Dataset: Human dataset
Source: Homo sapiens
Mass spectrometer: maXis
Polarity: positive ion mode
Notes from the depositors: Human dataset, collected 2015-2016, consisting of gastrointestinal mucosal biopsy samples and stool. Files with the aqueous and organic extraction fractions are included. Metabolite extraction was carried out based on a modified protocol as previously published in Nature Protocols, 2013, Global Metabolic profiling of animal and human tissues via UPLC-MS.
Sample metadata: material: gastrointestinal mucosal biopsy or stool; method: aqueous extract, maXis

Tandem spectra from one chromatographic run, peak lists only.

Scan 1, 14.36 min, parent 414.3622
414.365 100
397.261 9
396.280 8
274.117 8
171.007 7
412.315 7
98.103 6
161.130 6
129.096 6
148.086 6
326.818 6
257.150 6
144.033 5
263.162 5
271.105 5
294.031 5
159.108 5
296.090 5

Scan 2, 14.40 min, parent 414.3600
414.361 100
395.288 15
314.227 11
114.090 11
190.072 10
315.179 10
276.174 10
232.154 9
369.230 9
163.071 9
328.087 9
315.246 9
347.202 9
155.012 9
304.216 9
318.849 9
251.154 8
316.143 8

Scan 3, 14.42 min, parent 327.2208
327.220 100
325.209 23
243.884 16
233.896 14
256.258 13
192.871 12
194.194 12
115.963 10
230.861 9
222.024 9
256.917 9
207.050 9
211.877 9
258.883 9
311.162 9
212.874 9
202.852 8
159.108 8

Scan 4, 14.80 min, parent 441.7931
301.056 100
140.984 99
101.071 96
222.209 96
231.970 96
225.943 94
114.082 85
217.018 80
274.209 80
397.130 80
272.198 78
276.984 78
169.045 77
351.105 75
427.352 75
398.078 72
336.142 71
392.253 71

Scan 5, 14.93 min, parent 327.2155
327.214 100
192.870 20
215.880 19
325.202 19
202.860 18
233.883 18
217.873 18
210.873 17
117.952 17
243.874 17
154.953 14
172.134 14
222.859 14
123.112 13
311.186 13
126.965 13
123.081 13
199.024 13

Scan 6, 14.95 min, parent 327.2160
327.215 100
325.203 21
263.874 17
161.012 16
192.870 15
171.944 13
269.189 11
238.861 11
215.881 11
264.255 11
196.857 10
116.966 10
91.052 10
250.122 10
303.056 10
281.121 10
143.081 10
207.924 10

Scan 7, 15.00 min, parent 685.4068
685.405 100
177.109 9
548.218 9
109.095 7
549.079 7
654.584 7
225.094 7
496.229 6
683.386 6
617.467 6
617.507 6
343.179 5
190.899 5
468.566 5
317.976 5
683.518 5
553.312 4
581.659 4

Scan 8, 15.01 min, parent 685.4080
685.407 100
337.122 6
355.179 6
612.837 5
617.131 5
680.987 5
419.202 5
553.295 5
608.466 5
667.518 5
497.244 5
570.167 5
591.992 4
630.395 4
497.305 4
498.267 4
647.220 4
421.864 4

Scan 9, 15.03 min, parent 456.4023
456.397 100
407.319 11
240.055 11
282.091 11
289.071 11
147.115 9
283.248 9
209.998 9
383.395 9
411.215 8
440.390 8
182.968 8
413.241 8
373.208 8
387.985 8
358.164 8
152.988 7
246.183 7

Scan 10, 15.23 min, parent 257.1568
239.149 100
240.147 33
167.057 30
95.054 17
257.159 11
200.133 11
227.076 11
98.966 11
144.984 10
237.129 10
241.147 10
215.875 10
153.091 10
237.102 10
119.950 10
189.869 10
153.046 9
131.048 9

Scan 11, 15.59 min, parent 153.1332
153.135 100
125.101 14
110.085 8
92.044 7
135.031 7
96.100 6
99.083 6
96.071 6
122.078 6
111.085 6
82.881 5
151.087 5
137.104 4
95.032 4
138.118 4

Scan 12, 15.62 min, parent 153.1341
153.133 100
125.102 17
96.078 14
111.089 13
112.108 9
137.104 9
97.075 8
126.126 8
109.045 7
58.957 7
98.087 6
126.107 6
125.075 5

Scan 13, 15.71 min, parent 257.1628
239.148 100
167.064 25
181.166 25
170.018 17
174.949 17
168.067 17
240.153 17
190.133 16
237.124 16
143.064 16
195.096 16
141.970 16
170.067 15
208.885 15
179.959 15
153.050 14
110.953 14
119.952 13

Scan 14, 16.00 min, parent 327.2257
327.225 100
192.870 22
215.890 15
233.898 15
234.894 13
191.032 12
289.134 12
220.871 11
116.972 10
158.960 10
235.890 10
286.039 10
325.206 10
261.906 9
276.162 9
169.960 9
211.178 9
237.890 9

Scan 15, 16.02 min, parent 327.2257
327.227 100
215.890 21
233.894 17
325.208 12
261.895 12
235.898 11
269.116 10
217.863 10
253.115 10
241.164 9
202.861 9
158.147 8
297.238 8
136.057 8
220.871 8
243.125 8
254.249 8
102.086 8

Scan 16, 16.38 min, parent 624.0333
622.029 100
540.005 13
477.989 5
558.015 5
455.986 4
475.993 4

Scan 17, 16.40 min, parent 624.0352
622.030 100
540.006 17
477.990 7
558.015 6
393.971 5
624.036 4
455.987 4
415.972 4
475.993 3

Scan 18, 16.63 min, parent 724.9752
701.960 100
703.957 51
702.966 23
683.946 23
704.034 21
410.829 19
602.020 18
712.963 18
183.148 18
713.935 17
225.966 16
355.246 16
681.958 16
622.022 15
432.443 15
582.024 15
129.108 14
412.232 14

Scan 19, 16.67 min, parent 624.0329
622.029 100
540.005 12
477.989 5
558.016 4

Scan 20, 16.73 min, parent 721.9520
701.960 100
683.947 38
129.103 30
711.938 30
702.966 25
230.884 24
681.958 19
611.033 17
601.328 16
622.034 16
705.965 16
186.927 15
637.962 15
306.044 14
347.818 14
356.202 14
250.956 14
486.932 14

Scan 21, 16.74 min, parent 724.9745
701.957 100
711.943 33
702.972 26
683.954 25
703.963 22
562.004 20
582.009 18
681.948 18
713.960 17
663.965 17
704.931 16
602.010 14
426.798 13
724.983 11
652.079 10
185.097 10
588.644 10
230.889 10

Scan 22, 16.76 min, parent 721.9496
701.956 100
711.961 32
617.973 22
702.957 19
582.012 18
622.021 17
580.115 15
643.958 15
681.953 15
152.060 14
536.035 14
246.864 14
312.191 14
711.011 13
302.830 13
346.300 13
412.115 13
254.876 13

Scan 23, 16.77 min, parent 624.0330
622.029 100
540.004 13
477.989 5
558.014 5
393.971 4
475.991 3

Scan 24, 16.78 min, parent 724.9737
701.958 100
703.957 58
702.976 28
711.959 24
602.033 23
702.941 20
681.948 19
459.157 17
662.943 17
683.947 17
582.008 15
318.793 14
661.956 14
685.949 13
713.960 13
621.925 12
493.471 12
714.019 11

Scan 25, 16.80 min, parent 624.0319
622.029 100
540.005 11
477.987 5
558.015 4
393.970 3
455.987 3

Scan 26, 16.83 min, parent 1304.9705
701.954 100
703.957 29
711.963 21
683.957 18
702.959 10
712.961 9
1304.964 9
704.970 9
685.953 8
713.955 8
681.945 8
684.952 8
622.014 6
702.071 6
663.963 4
337.004 4
1195.269 4
622.046 4

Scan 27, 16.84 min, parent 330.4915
172.864 100
190.872 85
208.882 76
202.874 67
282.881 50
200.867 43
236.875 43
218.866 37
226.891 33
264.868 32
246.864 31
254.889 29
197.882 25
237.911 25
191.871 21
246.822 20
173.873 20
217.875 19

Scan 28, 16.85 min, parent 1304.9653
701.959 100
703.959 42
702.957 17
683.948 14
713.957 13
711.954 11
1304.982 10
704.948 9
622.030 9
685.950 7
684.948 6
712.974 6
681.954 5
686.037 5
1173.250 4
1193.579 4
698.462 4
722.975 4

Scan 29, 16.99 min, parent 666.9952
622.026 100
539.999 25
623.015 17
477.997 16
419.251 10
602.013 10
353.954 10
248.004 9
602.042 9
545.232 9
415.967 8
441.113 8
624.037 8
307.963 8
475.995 8
637.638 8
484.785 8
457.013 8
